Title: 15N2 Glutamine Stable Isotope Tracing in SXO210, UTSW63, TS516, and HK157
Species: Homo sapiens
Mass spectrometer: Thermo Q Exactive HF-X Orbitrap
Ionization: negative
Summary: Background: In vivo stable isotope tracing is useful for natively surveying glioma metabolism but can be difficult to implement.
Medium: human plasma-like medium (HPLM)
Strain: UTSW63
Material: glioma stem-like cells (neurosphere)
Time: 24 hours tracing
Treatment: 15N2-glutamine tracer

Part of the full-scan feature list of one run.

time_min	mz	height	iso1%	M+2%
15.53	95.980	2.1e5	-	-
15.53	122.036	1.9e5	-	-
15.53	97.041	1.9e5	-	-
15.53	157.123	1.8e5	-	-
15.53	168.996	1.7e5	-	-
15.53	113.035	1.7e5	-	-
15.53	136.051	1.6e5	-	-
15.53	114.019	1.6e5	-	-
15.53	117.019	1.4e5	-	-
15.53	137.940	1.2e5	-	-
15.53	123.020	1.1e5	-	-
15.53	224.836	9.3e4	-	-
15.53	127.051	8.6e4	-	-
15.53	140.046	8.0e4	-	-
15.53	126.031	8.0e4	-	-
15.53	123.056	7.8e4	-	-
15.53	113.024	7.8e4	-	-
15.53	115.051	7.7e4	-	-
15.53	118.041	7.5e4	-	-
15.53	107.036	7.4e4	-	-
15.53	263.035	7.4e4	-	-
15.53	88.040	7.4e4	-	-
15.53	164.046	7.3e4	-	-
15.53	129.092	7.3e4	-	-
15.53	120.056	7.1e4	-	-
15.53	212.075	6.7e4	-	-
15.53	175.062	6.0e4	-	-
15.53	104.025	5.9e4	-	-
15.53	122.024	5.6e4	-	-
15.53	131.089	5.3e4	-	-
15.53	168.041	5.1e4	-	-
15.53	94.030	5.0e4	-	-
15.53	142.051	4.7e4	-	-
15.53	115.015	4.5e4	-	-
15.53	112.004	4.4e4	-	-
15.53	132.030	4.0e4	-	-
15.53	153.030	3.8e4	-	-
15.53	155.004	3.8e4	-	-
15.55	95.025	1.9e5	-	-
15.55	87.009	1.4e5	-	-
15.55	116.035	1.0e5	-	-
15.55	256.991	1.0e5	-	-
15.55	102.019	9.3e4	-	-
15.55	116.959	8.2e4	-	-
15.55	222.028	7.6e4	-	-
15.55	139.051	6.2e4	-	-
15.55	103.004	4.5e4	-	-
